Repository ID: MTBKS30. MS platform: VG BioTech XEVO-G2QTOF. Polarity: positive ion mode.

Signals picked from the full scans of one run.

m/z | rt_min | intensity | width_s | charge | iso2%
572.321 | 8.58 | 2.2e2 | 3 | - | -
353.267 | 8.59 | 3.2e2 | 2 | - | -
279.234 | 8.59 | 3.1e2 | 3 | - | -
147.932 | 8.59 | 1.8e2 | 7 | - | -
186.962 | 8.59 | 1.4e2 | 2 | - | -
281.249 | 8.59 | 2.6e2 | 5 | - | -
131.534 | 8.59 | 2.1e2 | 6 | - | -
565.220 | 8.59 | 2.1e2 | 2 | - | -
188.956 | 8.59 | 2.1e2 | 4 | - | -
182.964 | 8.59 | 1.8e2 | 3 | - | -
141.000 | 8.59 | 1.5e2 | 3 | - | -
113.017 | 8.60 | 2.1e2 | 4 | - | -
109.523 | 8.60 | 1.2e2 | 4 | - | -
355.104 | 8.60 | 1.2e2 | 1 | - | -
169.086 | 8.60 | 1.3e2 | 2 | - | -
149.933 | 8.60 | 1.2e2 | 2 | - | -
91.503 | 8.61 | 2.5e2 | 1 | - | -
139.992 | 8.61 | 2.1e2 | 3 | - | -
130.009 | 8.61 | 1.8e2 | 6 | - | -
190.958 | 8.61 | 1.7e2 | 5 | - | -
281.245 | 8.62 | 2.6e2 | 3 | - | -
422.238 | 8.62 | 1.5e2 | 1 | - | -
467.254 | 8.63 | 4.6e2 | 2 | - | -
512.299 | 8.63 | 4.0e2 | 2 | - | -
147.076 | 8.63 | 2.2e2 | 5 | - | -
336.266 | 8.63 | 1.4e2 | 2 | - | -
251.138 | 8.63 | 3.9e2 | 2 | - | -
148.063 | 8.63 | 1.5e2 | 4 | - | -
498.284 | 8.63 | 1.2e2 | 2 | - | -
227.203 | 8.63 | 2.1e2 | 4 | - | -
468.252 | 8.63 | 1.8e2 | 2 | - | -
422.232 | 8.63 | 1.4e2 | 1 | - | -
91.504 | 8.64 | 2.9e2 | 1 | - | -
284.910 | 8.64 | 1.6e2 | 1 | - | -
113.013 | 8.64 | 2.0e2 | 1 | - | -
157.997 | 8.64 | 1.4e2 | 2 | - | -
512.307 | 8.65 | 3.9e2 | 3 | - | -
130.054 | 8.65 | 1.8e2 | 1 | - | -
156.994 | 8.65 | 1.4e2 | 3 | - | -
94.044 | 8.65 | 1.4e2 | 3 | - | -
447.248 | 8.65 | 1.2e2 | 7 | - | -
513.302 | 8.65 | 2.2e2 | 3 | - | -
141.984 | 8.65 | 1.9e2 | 3 | - | -
184.980 | 8.66 | 3.3e2 | 3 | - | -
498.278 | 8.66 | 1.4e2 | 1 | - | -
251.133 | 8.66 | 2.0e2 | 2 | - | -
281.246 | 8.66 | 1.8e2 | 2 | - | -
512.299 | 8.67 | 5.1e2 | 1 | - | -
158.001 | 8.67 | 3.3e2 | 4 | - | -
251.142 | 8.67 | 2.6e2 | 3 | - | -
505.204 | 8.67 | 1.7e2 | 2 | - | -
476.278 | 8.67 | 2.8e2 | 4 | 1 | -
131.532 | 8.67 | 2.2e2 | 3 | - | -
140.995 | 8.67 | 2.0e2 | 4 | - | -
186.955 | 8.67 | 1.4e2 | 4 | - | -
449.114 | 8.68 | 1.5e2 | 2 | - | -
176.088 | 8.68 | 1.3e2 | 2 | - | -
195.995 | 8.68 | 1.3e2 | 3 | - | -
184.134 | 8.69 | 1.7e2 | 2 | - | -
297.239 | 8.69 | 1.5e2 | 2 | - | -
141.980 | 8.69 | 1.2e2 | 2 | - | -
223.985 | 8.69 | 3.2e2 | 2 | - | -
467.234 | 8.69 | 1.7e2 | 2 | - | -
90.504 | 8.69 | 4.8e2 | 3 | - | -
111.517 | 8.69 | 2.4e2 | 2 | - | -
182.960 | 8.69 | 2.2e2 | 2 | - | -
512.308 | 8.69 | 1.9e2 | 3 | - | -
421.228 | 8.69 | 1.4e2 | 2 | - | -
186.981 | 8.70 | 3.3e2 | 8 | - | -
519.334 | 8.70 | 2.6e2 | 3 | - | -
421.238 | 8.70 | 2.1e2 | 2 | - | -
449.105 | 8.70 | 1.8e2 | 5 | - | -
188.958 | 8.70 | 1.7e2 | 3 | - | -
171.149 | 8.70 | 1.3e2 | 2 | - | -
185.989 | 8.70 | 1.3e2 | 1 | - | -
109.522 | 8.70 | 1.2e2 | 1 | - | -
227.197 | 8.70 | 1.2e2 | 5 | - | -
149.929 | 8.70 | 1.8e2 | 2 | - | -
279.225 | 8.70 | 1.8e2 | 2 | - | -
158.006 | 8.71 | 2.2e2 | 2 | - | -
596.317 | 8.71 | 1.9e2 | 4 | - | -
451.149 | 8.71 | 1.3e2 | 5 | - | -
91.502 | 8.71 | 3.2e2 | 3 | - | -
110.020 | 8.71 | 2.9e2 | 12 | - | -
227.204 | 8.71 | 1.6e2 | 1 | - | -
431.218 | 8.71 | 1.3e2 | 2 | - | -
128.950 | 8.71 | 1.3e2 | 1 | - | -
89.505 | 8.71 | 1.3e2 | 1 | - | -
140.998 | 8.72 | 1.6e2 | 3 | - | -
648.214 | 8.72 | 1.4e2 | 4 | - | -
90.507 | 8.73 | 4.3e2 | 3 | - | -
335.260 | 8.73 | 2.9e2 | 3 | - | -
141.987 | 8.75 | 1.5e2 | 3 | - | -
297.240 | 8.76 | 1.9e2 | 1 | - | -
437.271 | 8.76 | 3.0e2 | 2 | - | -
148.059 | 8.76 | 1.8e2 | 4 | - | -
449.113 | 8.76 | 1.5e2 | 3 | - | -
455.283 | 8.77 | 2.9e2 | 4 | - | -
281.238 | 8.77 | 1.8e2 | 1 | - | -
188.957 | 8.77 | 2.4e2 | 2 | - | -
148.062 | 8.77 | 1.2e2 | 1 | - | -
112.518 | 8.78 | 3.1e2 | 1 | - | -
190.956 | 8.78 | 2.0e2 | 6 | - | -
106.084 | 8.78 | 1.2e2 | 3 | - | -
455.275 | 8.78 | 1.7e2 | 2 | - | -
251.140 | 8.78 | 1.6e2 | 2 | - | -
449.106 | 8.78 | 1.3e2 | 5 | - | -
130.043 | 8.79 | 1.9e2 | 2 | - | -
91.506 | 8.79 | 1.8e2 | 2 | - | -
130.053 | 8.79 | 2.7e2 | 3 | - | -
147.929 | 8.79 | 1.9e2 | 5 | - | -
111.517 | 8.79 | 1.8e2 | 1 | - | -
131.532 | 8.79 | 1.4e2 | 5 | - | -
158.961 | 8.80 | 3.3e2 | 5 | - | -
148.058 | 8.80 | 1.6e2 | 2 | - | -
160.983 | 8.80 | 1.3e2 | 3 | - | -
279.232 | 8.80 | 3.2e2 | 3 | - | -
130.007 | 8.81 | 1.3e2 | 2 | - | -
251.144 | 8.81 | 1.9e2 | 1 | 1 | -
112.520 | 8.81 | 2.3e2 | 4 | - | -
297.239 | 8.81 | 1.9e2 | 2 | - | -
335.256 | 8.82 | 2.4e2 | 1 | - | -
141.983 | 8.82 | 1.9e2 | 4 | - | -
176.091 | 8.82 | 1.4e2 | 1 | - | -
130.049 | 8.83 | 4.4e2 | 3 | - | -
132.529 | 8.83 | 1.6e2 | 1 | - | -
171.148 | 8.83 | 2.0e2 | 1 | - | -
160.095 | 8.83 | 1.8e2 | 2 | - | -
284.914 | 8.83 | 1.3e2 | 3 | - | -
113.016 | 8.83 | 3.7e2 | 9 | - | -
251.136 | 8.83 | 2.4e2 | 1 | - | -
91.504 | 8.84 | 2.9e2 | 1 | - | -
223.989 | 8.85 | 2.4e2 | 6 | - | -
335.266 | 8.85 | 1.7e2 | 1 | - | -
281.243 | 8.85 | 1.3e2 | 1 | - | -
141.986 | 8.85 | 1.7e2 | 2 | - | -
153.128 | 8.85 | 1.6e2 | 3 | - | -
130.967 | 8.85 | 1.4e2 | 3 | - | -
158.959 | 8.85 | 2.5e2 | 2 | - | -
130.052 | 8.85 | 2.5e2 | 2 | - | -
188.957 | 8.85 | 1.8e2 | 8 | - | -
163.038 | 8.86 | 2.7e2 | 5 | - | -
186.988 | 8.86 | 1.7e2 | 2 | - | -
329.252 | 8.86 | 1.4e2 | 2 | - | -
297.243 | 8.86 | 2.0e2 | 3 | - | -
182.962 | 8.86 | 1.8e2 | 1 | - | -
335.256 | 8.86 | 1.4e2 | 1 | - | -
223.990 | 8.87 | 2.1e2 | 1 | - | -
156.991 | 8.87 | 1.6e2 | 4 | - | -
147.932 | 8.87 | 1.3e2 | 4 | - | -
158.005 | 8.88 | 2.0e2 | 7 | - | -
190.959 | 8.88 | 1.5e2 | 2 | - | -
130.047 | 8.88 | 2.9e2 | 5 | - | -
91.500 | 8.88 | 1.5e2 | 3 | - | -
110.018 | 8.89 | 1.6e2 | 2 | - | -
131.531 | 8.89 | 1.3e2 | 2 | - | -
142.993 | 8.89 | 1.2e2 | 4 | - | -
213.182 | 8.93 | 1.6e2 | 3 | - | -
186.980 | 8.93 | 3.1e2 | 8 | - | -
186.954 | 8.93 | 1.4e2 | 4 | - | -
437.275 | 8.93 | 3.3e2 | 1 | - | -
102.033 | 8.93 | 1.9e2 | 4 | - | -
182.959 | 8.93 | 1.4e2 | 1 | - | -
111.522 | 8.94 | 4.2e2 | 4 | - | -
131.534 | 8.94 | 1.6e2 | 3 | - | -
437.258 | 8.94 | 1.5e2 | 3 | - | -
112.521 | 8.94 | 2.4e2 | 1 | - | -
140.994 | 8.94 | 2.0e2 | 12 | - | -
277.215 | 8.94 | 1.7e2 | 4 | - | -
297.238 | 8.95 | 1.9e2 | 4 | - | -
156.988 | 8.95 | 1.2e2 | 3 | - | -
153.126 | 8.95 | 1.3e2 | 2 | - | -
163.034 | 8.95 | 2.3e2 | 4 | - | -
158.000 | 8.95 | 1.7e2 | 2 | - | -
353.212 | 8.95 | 1.4e2 | 2 | - | -
130.048 | 8.96 | 2.6e2 | 1 | - | -
277.209 | 8.96 | 2.3e2 | 2 | - | -
141.982 | 8.96 | 1.8e2 | 3 | - | -
241.214 | 8.96 | 1.3e2 | 2 | - | -
171.150 | 8.96 | 1.2e2 | 1 | - | -
148.059 | 8.96 | 2.2e2 | 2 | - | -
182.962 | 8.96 | 1.5e2 | 2 | - | -
223.985 | 8.96 | 1.4e2 | 3 | - | -
160.097 | 8.96 | 1.3e2 | 2 | - | -
110.022 | 8.97 | 2.0e2 | 1 | - | -
437.273 | 8.97 | 1.8e2 | 2 | - | -
281.254 | 8.97 | 1.5e2 | 2 | - | -
131.531 | 8.97 | 2.8e2 | 1 | - | -
130.054 | 8.97 | 1.7e2 | 2 | - | -
297.243 | 8.98 | 1.9e2 | 2 | - | -
188.956 | 8.98 | 1.6e2 | 4 | - | -
251.137 | 8.98 | 3.1e2 | 1 | - | -
130.045 | 8.98 | 1.6e2 | 1 | - | -
281.246 | 8.99 | 1.8e2 | 1 | - | -
142.121 | 8.99 | 3.5e2 | 4 | - | -
147.934 | 9.00 | 1.4e2 | 3 | - | -
251.131 | 9.01 | 1.4e2 | 1 | - | -
85.076 | 9.01 | 1.2e2 | 2 | - | -
112.517 | 9.01 | 3.5e2 | 5 | - | -
149.930 | 9.01 | 1.7e2 | 3 | - | -
176.095 | 9.01 | 1.4e2 | 2 | - | -
253.214 | 9.01 | 1.3e2 | 1 | - | -
113.017 | 9.02 | 3.4e2 | 3 | - | -
281.249 | 9.02 | 2.4e2 | 2 | - | -
115.964 | 9.02 | 1.2e2 | 2 | - | -
279.226 | 9.02 | 2.0e2 | 2 | - | -
279.231 | 9.03 | 2.4e2 | 6 | - | -
186.982 | 9.03 | 3.7e2 | 2 | - | -
131.536 | 9.03 | 2.2e2 | 1 | - | -
297.243 | 9.03 | 2.0e2 | 3 | - | -
158.001 | 9.03 | 1.7e2 | 3 | - | -
130.003 | 9.03 | 1.3e2 | 1 | - | -
190.958 | 9.03 | 1.6e2 | 2 | - | -
140.996 | 9.04 | 1.8e2 | 5 | - | -
163.040 | 9.04 | 2.8e2 | 3 | - | -
91.501 | 9.05 | 2.8e2 | 4 | - | -
297.248 | 9.05 | 1.6e2 | 1 | - | -
110.019 | 9.05 | 2.4e2 | 6 | - | -
142.126 | 9.05 | 2.0e2 | 2 | - | -
156.993 | 9.05 | 1.8e2 | 4 | - | -
90.505 | 9.07 | 5.0e2 | 5 | - | -
227.199 | 9.07 | 1.3e2 | 3 | - | -
130.967 | 9.07 | 1.2e2 | 4 | - | -
112.520 | 9.07 | 2.9e2 | 3 | - | -
337.273 | 9.07 | 2.0e2 | 4 | - | -
147.076 | 9.07 | 1.7e2 | 8 | - | -
148.060 | 9.10 | 1.4e2 | 4 | - | -
297.242 | 9.11 | 2.0e2 | 4 | - | -
223.987 | 9.11 | 1.4e2 | 8 | - | -
284.330 | 9.11 | 4.3e2 | 6 | - | -
158.961 | 9.12 | 2.5e2 | 3 | - | -
284.906 | 9.12 | 2.2e2 | 2 | - | -
141.982 | 9.12 | 1.7e2 | 10 | - | -
156.988 | 9.13 | 1.6e2 | 3 | - | -
102.032 | 9.14 | 1.4e2 | 2 | - | -
288.638 | 9.14 | 1.4e2 | 2 | - | -
106.085 | 9.14 | 1.4e2 | 7 | - | -
139.987 | 9.14 | 4.4e2 | 19 | - | -
140.992 | 9.14 | 1.8e2 | 2 | - | -
141.985 | 9.14 | 1.3e2 | 2 | - | -
223.992 | 9.15 | 2.7e2 | 3 | - | -
153.130 | 9.15 | 1.5e2 | 2 | - | -
104.106 | 9.15 | 1.2e2 | 2 | - | -
261.223 | 9.17 | 3.2e2 | 2 | - | -
553.285 | 9.17 | 2.2e2 | 1 | 1 | -
131.530 | 9.17 | 2.0e2 | 7 | - | -
553.298 | 9.18 | 1.9e2 | 1 | - | -
200.203 | 9.18 | 1.4e2 | 4 | - | -
498.308 | 9.18 | 1.2e2 | 3 | - | -
130.052 | 9.18 | 2.3e2 | 3 | - | -
147.076 | 9.18 | 2.0e2 | 5 | - | -
200.199 | 9.18 | 1.7e2 | 4 | - | -
261.214 | 9.19 | 2.3e2 | 2 | - | -
354.271 | 9.19 | 4.6e2 | 3 | - | -
335.258 | 9.19 | 2.7e2 | 2 | 1 | -
131.537 | 9.19 | 1.6e2 | 2 | - | -
128.107 | 9.19 | 1.4e2 | 5 | - | -
335.266 | 9.20 | 2.7e2 | 1 | - | -
532.338 | 9.20 | 1.3e2 | 5 | - | -
286.123 | 9.21 | 2.9e2 | 3 | - | -
497.314 | 9.21 | 2.2e2 | 1 | - | -
142.991 | 9.22 | 1.3e2 | 4 | - | -
279.234 | 9.22 | 3.6e2 | 3 | - | -
251.139 | 9.22 | 2.3e2 | 6 | - | -
147.929 | 9.23 | 1.6e2 | 3 | - | -
190.955 | 9.23 | 1.4e2 | 3 | - | -
113.016 | 9.25 | 4.8e2 | 2 | - | -
142.122 | 9.25 | 3.1e2 | 10 | - | -
143.959 | 9.25 | 1.4e2 | 5 | - | -
255.226 | 9.25 | 1.2e2 | 6 | - | -
195.995 | 9.26 | 1.4e2 | 4 | - | -
141.982 | 9.27 | 2.8e2 | 3 | 1 | -
110.017 | 9.27 | 1.9e2 | 5 | - | -
648.206 | 9.27 | 1.3e2 | 5 | - | -
186.980 | 9.27 | 2.8e2 | 5 | - | -
176.092 | 9.28 | 1.3e2 | 8 | - | -
449.105 | 9.29 | 1.6e2 | 5 | - | -
148.061 | 9.29 | 1.5e2 | 7 | - | -
149.929 | 9.30 | 1.7e2 | 5 | - | -
522.361 | 9.31 | 1.9e2 | 3 | - | -
85.075 | 9.31 | 1.8e2 | 2 | - | -
223.989 | 9.32 | 2.0e2 | 5 | - | -
452.246 | 9.32 | 1.8e2 | 4 | - | -
190.963 | 9.32 | 1.3e2 | 3 | - | -
91.502 | 9.32 | 2.3e2 | 3 | - | -
128.107 | 9.33 | 1.5e2 | 4 | - | -
521.361 | 9.34 | 2.9e2 | 3 | - | -
131.533 | 9.34 | 2.0e2 | 5 | - | -
224.163 | 9.34 | 1.3e2 | 2 | - | -
452.238 | 9.35 | 1.7e2 | 2 | - | -
284.910 | 9.35 | 1.4e2 | 3 | - | -
648.206 | 9.35 | 1.3e2 | 4 | - | -
182.964 | 9.35 | 1.3e2 | 4 | - | -
158.957 | 9.35 | 1.4e2 | 2 | - | -
251.143 | 9.36 | 2.5e2 | 5 | - | -
353.277 | 9.36 | 2.1e2 | 4 | - | -
297.241 | 9.36 | 1.5e2 | 5 | - | -
153.131 | 9.36 | 1.3e2 | 2 | - | -
158.960 | 9.36 | 1.2e2 | 4 | - | -
267.169 | 9.37 | 1.5e2 | 6 | - | -
326.380 | 9.38 | 2.6e2 | 7 | - | -
158.004 | 9.38 | 1.2e2 | 3 | - | -
281.243 | 9.41 | 2.1e2 | 6 | - | -
147.934 | 9.41 | 1.8e2 | 6 | - | -
158.964 | 9.41 | 1.8e2 | 4 | - | -
277.215 | 9.41 | 1.6e2 | 3 | - | -
171.150 | 9.41 | 1.6e2 | 6 | - | -
160.095 | 9.41 | 1.5e2 | 4 | - | -
112.522 | 9.41 | 2.9e2 | 4 | - | -
255.230 | 9.41 | 2.7e2 | 3 | - | -
163.041 | 9.41 | 1.7e2 | 4 | - | -
284.916 | 9.41 | 1.4e2 | 1 | - | -
223.989 | 9.41 | 1.3e2 | 1 | - | -
163.033 | 9.42 | 1.6e2 | 4 | - | -
223.986 | 9.42 | 1.9e2 | 7 | - | -
133.061 | 9.42 | 1.3e2 | 1 | - | -
279.231 | 9.43 | 2.9e2 | 3 | - | -
140.996 | 9.43 | 1.9e2 | 4 | - | -
114.016 | 9.43 | 1.3e2 | 4 | - | -
313.275 | 9.43 | 2.0e2 | 2 | - | -
186.976 | 9.43 | 2.0e2 | 2 | - | -
149.933 | 9.43 | 1.6e2 | 5 | - | -
110.020 | 9.44 | 2.3e2 | 2 | - | -
176.089 | 9.44 | 1.9e2 | 6 | - | -
141.986 | 9.44 | 1.8e2 | 15 | - | -
255.238 | 9.44 | 1.8e2 | 1 | - | -
157.999 | 9.44 | 1.7e2 | 4 | - | -
132.529 | 9.44 | 1.3e2 | 2 | - | -
113.021 | 9.44 | 1.2e2 | 2 | - | -
101.071 | 9.45 | 2.1e2 | 2 | - | -
156.986 | 9.45 | 1.4e2 | 3 | - | -
147.930 | 9.45 | 2.2e2 | 2 | - | -
101.067 | 9.45 | 1.7e2 | 2 | - | -
131.531 | 9.45 | 1.8e2 | 4 | - | -
186.981 | 9.46 | 4.1e2 | 11 | - | -
188.958 | 9.46 | 1.9e2 | 9 | - | -
190.956 | 9.46 | 1.7e2 | 6 | - | -
90.505 | 9.46 | 4.7e2 | 1 | - | -
281.250 | 9.46 | 2.1e2 | 2 | - | -
130.050 | 9.47 | 3.8e2 | 14 | - | -
149.928 | 9.47 | 1.8e2 | 3 | - | -
356.156 | 9.47 | 1.3e2 | 4 | - | -
648.199 | 9.47 | 1.3e2 | 1 | - | -
163.041 | 9.47 | 2.2e2 | 2 | - | -
176.092 | 9.47 | 1.4e2 | 4 | - | -
148.057 | 9.47 | 1.2e2 | 2 | - | -
131.535 | 9.47 | 4.1e2 | 2 | - | -
106.086 | 9.47 | 1.5e2 | 5 | - | -
143.958 | 9.47 | 1.2e2 | 2 | - | -
163.045 | 9.48 | 1.4e2 | 2 | - | -
142.986 | 9.48 | 1.3e2 | 3 | - | -
149.932 | 9.48 | 1.5e2 | 2 | - | -
158.989 | 9.48 | 1.3e2 | 2 | - | -
112.518 | 9.49 | 3.5e2 | 7 | - | -
85.076 | 9.49 | 1.9e2 | 2 | - | -
255.227 | 9.49 | 1.6e2 | 5 | - | -
158.962 | 9.49 | 2.6e2 | 3 | - | -
156.991 | 9.49 | 1.8e2 | 10 | - | -
190.961 | 9.49 | 1.8e2 | 2 | - | -
91.503 | 9.50 | 3.3e2 | 6 | - | -
251.144 | 9.50 | 1.9e2 | 2 | - | -
284.913 | 9.51 | 1.4e2 | 4 | - | -
160.098 | 9.51 | 1.3e2 | 3 | - | -
297.246 | 9.51 | 1.3e2 | 2 | - | -
449.109 | 9.51 | 2.1e2 | 3 | - | -
255.239 | 9.51 | 1.7e2 | 2 | - | -
158.004 | 9.51 | 1.4e2 | 3 | - | -
509.183 | 9.52 | 1.2e2 | 2 | - | -
158.957 | 9.52 | 1.4e2 | 1 | - | -
142.994 | 9.52 | 1.3e2 | 2 | - | -
648.204 | 9.53 | 1.3e2 | 3 | - | -
251.134 | 9.53 | 1.2e2 | 2 | - | -
163.041 | 9.53 | 2.3e2 | 2 | - | -
190.955 | 9.53 | 1.5e2 | 2 | - | -
101.071 | 9.54 | 1.5e2 | 2 | - | -
128.108 | 9.54 | 1.3e2 | 2 | - | -
279.233 | 9.54 | 4.9e2 | 2 | - | -
142.122 | 9.54 | 3.8e2 | 9 | - | -
251.184 | 9.54 | 1.3e2 | 2 | - | -
355.104 | 9.54 | 1.2e2 | 7 | - | -
148.058 | 9.54 | 1.2e2 | 4 | - | -
186.980 | 9.55 | 3.5e2 | 3 | - | -
279.230 | 9.55 | 3.3e2 | 3 | - | -
110.018 | 9.55 | 2.1e2 | 4 | - | -
163.037 | 9.58 | 3.4e2 | 3 | - | -
94.046 | 9.58 | 2.0e2 | 2 | - | -
147.932 | 9.58 | 1.6e2 | 5 | - | -
85.075 | 9.58 | 1.5e2 | 4 | - | -
113.017 | 9.58 | 4.6e2 | 3 | - | -
147.075 | 9.58 | 1.9e2 | 6 | - | -
297.245 | 9.58 | 1.3e2 | 3 | - | -
182.961 | 9.59 | 2.2e2 | 3 | - | -
527.200 | 9.59 | 1.3e2 | 1 | - | -
153.127 | 9.59 | 2.0e2 | 3 | - | -
142.991 | 9.59 | 1.4e2 | 3 | - | -
130.052 | 9.59 | 3.0e2 | 2 | - | -
251.138 | 9.59 | 2.7e2 | 1 | - | -
131.530 | 9.60 | 1.3e2 | 1 | - | -
85.078 | 9.60 | 1.4e2 | 5 | - | -
186.974 | 9.60 | 1.3e2 | 3 | - | -
